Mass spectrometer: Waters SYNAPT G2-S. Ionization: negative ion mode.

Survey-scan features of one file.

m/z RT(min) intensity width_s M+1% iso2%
281.139 10.02 1.9e2 49 - -
599.343 10.02 1.6e2 44 - -
145.940 10.07 3.2e2 81 - -
152.044 10.07 2.8e2 379 - -
256.237 10.07 2.4e2 186 - -
201.119 10.07 2.2e2 110 - -
354.208 10.07 2.1e2 53 - -
212.984 10.07 1.9e2 26 - -
249.034 10.07 1.8e2 113 - -
171.012 10.07 1.8e2 32 - -
215.169 10.07 1.5e2 52 - -
942.561 10.12 3.2e2 145 - -
145.060 10.12 2.9e2 55 - -
327.122 10.12 2.8e2 29 - -
1065.558 10.12 2.6e2 52 - -
293.209 10.12 2.5e2 75 - -
169.094 10.12 2.2e2 61 - -
395.246 10.12 1.9e2 55 - -
441.176 10.12 1.8e2 29 - -
144.991 10.12 1.7e2 87 - -
251.167 10.12 1.6e2 23 - -
209.089 10.12 1.6e2 32 - -
223.032 10.12 1.5e2 40 - -
69.007 10.12 1.4e2 32 - -
186.044 10.20 3.3e2 209 - -
267.125 10.20 2.0e2 55 - -
529.396 10.20 1.9e2 61 - -
295.178 10.20 1.8e2 32 - -
131.002 10.20 1.5e2 38 - -
1032.488 10.20 1.4e2 38 - -
357.156 10.25 3.1e2 93 - -
165.028 10.25 2.8e2 364 - -
730.385 10.25 2.4e2 50 - -
381.361 10.25 2.3e2 93 - -
231.103 10.25 1.9e2 29 - -
401.110 10.25 1.8e2 84 - -
640.407 10.25 1.7e2 23 - -
327.248 10.30 2.1e2 102 - -
725.457 10.30 2.0e2 72 - -
134.057 10.30 1.8e2 26 - -
